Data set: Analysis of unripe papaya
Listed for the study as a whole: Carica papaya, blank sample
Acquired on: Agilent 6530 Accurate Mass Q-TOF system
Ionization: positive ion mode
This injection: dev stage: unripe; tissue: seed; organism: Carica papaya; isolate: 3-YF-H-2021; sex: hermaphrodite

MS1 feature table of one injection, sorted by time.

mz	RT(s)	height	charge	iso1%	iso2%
128.022	1054	1.2e3	-	-	-
192.172	1056	1.2e3	-	-	-
323.102	1057	2.1e3	-	-	-
408.290	1058	1.7e3	-	-	-
229.173	1058	3.4e3	2	32	-
380.277	1058	2.2e3	-	-	-
256.187	1058	1.5e3	-	-	-
238.975	1058	1.6e3	-	-	-
537.270	1058	3.5e3	-	-	-
256.190	1058	1.7e3	-	-	-
511.325	1058	1.7e3	1	36	-
240.183	1059	2.1e3	-	-	-
539.273	1059	1.7e3	-	-	-
124.110	1060	1.3e3	-	-	-
538.342	1060	1.4e3	-	-	-
321.106	1060	2.1e3	-	-	-
506.294	1061	1.5e3	1	32	-
608.381	1062	1.4e3	1	43	-
140.953	1063	1.2e3	-	-	-
292.188	1063	1.5e3	-	-	-
325.219	1063	2.8e3	1	20	-
158.001	1063	1.3e3	-	-	-
487.347	1064	1.5e3	-	-	-
473.209	1064	1.4e3	-	-	-
244.178	1064	1.8e3	-	-	-
244.181	1065	1.6e3	2	46	-
176.068	1065	2.5e3	-	-	-
247.686	1066	1.6e3	-	-	-
376.076	1066	3.5e3	1	21	-
360.102	1066	3.0e3	-	-	-
369.163	1066	1.4e3	-	-	-
158.963	1067	2.4e3	-	-	-
350.083	1068	1.8e3	-	-	-
239.684	1070	2.5e3	-	-	-
223.987	1070	1.5e3	-	-	-
511.326	1070	2.2e3	1	27	-
220.166	1070	1.7e3	-	-	-
407.287	1070	1.7e3	-	-	-
321.105	1070	1.6e3	-	-	-
223.985	1070	1.5e3	-	-	-
128.024	1072	1.3e3	-	-	-
244.178	1072	1.3e3	2	34	-
247.684	1073	1.6e3	-	-	-
245.185	1074	2.0e3	-	-	-
291.095	1074	2.9e3	-	-	-
246.177	1074	1.6e3	-	-	-
253.166	1074	1.2e3	-	-	-
182.967	1075	1.2e3	-	-	-
282.094	1075	1.3e3	-	-	-
152.035	1076	1.3e3	-	-	-
550.320	1076	1.3e3	1	34	-
223.988	1078	1.4e3	-	-	-
182.967	1082	1.2e3	-	-	-
247.184	1086	2.2e3	-	-	-
149.951	1086	1.8e3	-	-	-
140.952	1086	1.2e3	-	-	-
158.963	1086	2.8e3	-	-	-
324.142	1087	2.4e3	-	-	-
248.188	1087	1.7e3	-	-	-
162.089	1087	1.5e3	-	-	-
362.098	1087	2.4e3	-	-	-
346.123	1087	1.9e3	-	-	-
255.938	1087	1.2e3	-	-	-
477.355	1088	1.2e3	-	-	-
232.115	1089	1.7e3	-	-	-
329.113	1089	3.8e3	1	25	-
350.043	1089	1.7e3	-	-	-
158.001	1090	1.2e3	-	-	-
334.069	1090	1.9e3	-	-	-
239.183	1091	1.5e3	-	-	-
489.331	1092	1.4e3	-	-	-
292.189	1092	1.5e3	-	-	-
237.171	1093	1.8e3	-	-	-
182.965	1093	1.5e3	-	-	-
223.986	1093	2.1e3	-	-	-
247.181	1093	1.4e3	-	-	-
246.172	1093	1.4e3	-	-	-
198.938	1093	1.2e3	-	-	-
152.035	1095	1.3e3	-	-	-
252.184	1096	1.2e3	-	-	-
270.203	1097	3.4e3	-	-	-
265.183	1097	2.1e3	-	-	-
136.074	1097	1.3e3	-	-	-
247.182	1097	1.4e3	-	-	-
292.189	1098	1.4e3	2	46	-
169.051	1098	1.4e3	-	-	-
489.338	1098	1.3e3	-	-	-
150.040	1098	1.5e3	-	-	-
184.185	1098	1.3e3	-	-	-
152.035	1101	1.4e3	-	-	-
245.170	1102	1.6e3	-	-	-
262.188	1102	1.3e3	-	-	-
619.168	1104	3.9e3	1	33	21
240.191	1104	1.4e3	-	-	-
245.182	1107	1.3e3	-	-	-
401.258	1107	1.4e3	-	-	-
182.967	1108	1.3e3	-	-	-
369.272	1109	1.2e3	-	-	-
252.186	1110	1.3e3	-	-	-
182.971	1110	1.2e3	-	-	-
238.679	1112	2.9e3	-	-	-
478.371	1112	1.9e3	-	-	-
158.965	1113	2.3e3	-	-	-
245.185	1113	1.2e3	-	-	-
182.966	1113	1.3e3	-	-	-
478.366	1113	1.4e3	-	-	-
245.181	1114	1.2e3	-	-	-
290.689	1114	1.6e3	-	-	-
198.936	1115	1.6e3	-	-	-
501.367	1116	1.3e3	-	-	-
223.987	1116	1.9e3	-	-	-
476.351	1118	2.4e3	-	-	-
479.383	1118	1.8e3	-	-	-
479.087	1119	2.2e3	1	32	39
184.024	1119	1.2e3	-	-	-
240.193	1119	1.8e3	-	-	-
598.244	1120	2.8e3	-	-	-
238.679	1121	2.9e3	-	-	-
238.683	1123	2.1e3	-	-	-
128.024	1123	1.4e3	-	-	-
158.964	1125	2.3e3	-	-	-
158.003	1125	1.3e3	-	-	-
158.042	1127	1.5e3	-	-	-
254.190	1127	2.9e3	-	-	-
111.009	1128	2.1e3	-	-	-
182.968	1128	1.4e3	-	-	-
234.075	1129	1.5e3	-	-	-
143.000	1133	2.3e3	-	-	-
182.971	1134	1.2e3	-	-	-
598.241	1134	1.4e3	-	-	-
252.193	1137	3.3e3	-	-	-
400.095	1137	2.9e3	-	-	-
503.378	1137	1.4e3	-	-	-
182.968	1137	1.2e3	-	-	-
128.022	1138	1.2e3	-	-	-
252.694	1139	1.5e3	-	-	-
223.986	1139	1.8e3	-	-	-
238.680	1140	2.0e3	-	-	-
198.937	1141	1.2e3	-	-	-
403.255	1144	1.4e3	-	-	-
476.352	1144	1.2e3	-	-	-
128.024	1145	1.2e3	-	-	-
252.193	1146	2.8e3	2	44	-
182.966	1146	1.3e3	-	-	-
503.380	1147	1.7e3	-	-	-
383.263	1148	1.8e3	-	-	-
128.024	1149	1.3e3	-	-	-
149.951	1149	1.8e3	-	-	-
217.105	1150	1.8e3	-	-	-
158.002	1150	1.2e3	-	-	-
223.988	1153	1.8e3	-	-	-
252.194	1154	1.5e3	-	-	-
152.036	1155	1.3e3	-	-	-
238.682	1156	1.6e3	-	-	-
185.065	1157	1.2e3	-	-	-
182.970	1157	1.2e3	-	-	-
238.179	1160	3.9e3	-	-	-
158.967	1160	2.1e3	-	-	-
122.963	1160	1.6e3	-	-	-
149.950	1161	1.4e3	-	-	-
198.937	1164	1.3e3	-	-	-
217.104	1165	1.2e3	-	-	-
108.073	1167	1.4e3	-	-	-
158.964	1168	2.0e3	-	-	-
107.153	1168	1.2e3	-	-	-
128.023	1170	1.3e3	-	-	-
198.937	1172	1.2e3	-	-	-
122.963	1173	1.4e3	-	-	-
283.143	1174	1.4e3	-	-	-
165.135	1174	1.3e3	-	-	-
511.313	1175	2.4e3	-	-	-
256.161	1175	1.5e3	-	-	-
185.113	1176	2.9e3	-	-	-
368.054	1177	1.9e3	-	-	-
143.000	1178	2.0e3	-	-	-
368.057	1179	1.8e3	-	-	-
165.136	1179	1.9e3	-	-	-
184.023	1179	1.9e3	-	-	-
152.036	1188	1.5e3	-	-	-
182.966	1188	1.2e3	-	-	-
149.951	1189	1.7e3	-	-	-
241.704	1190	1.7e3	-	-	-
158.964	1190	2.1e3	-	-	-
198.938	1190	1.5e3	-	-	-
182.967	1191	1.2e3	-	-	-
129.052	1195	1.6e3	-	-	-
84.959	1196	3.2e3	-	-	-
252.176	1196	1.2e3	-	-	-
143.000	1198	2.1e3	-	-	-
209.080	1199	1.8e3	-	-	-
122.963	1200	1.5e3	-	-	-
255.936	1203	1.2e3	-	-	-
129.052	1203	1.5e3	-	-	-
309.224	1204	2.6e3	-	-	-
198.938	1206	1.4e3	-	-	-
151.090	1208	1.2e3	-	-	-
224.183	1208	2.4e3	-	-	-
296.190	1209	1.3e3	-	-	-
296.193	1211	1.3e3	-	-	-
158.964	1211	2.1e3	-	-	-
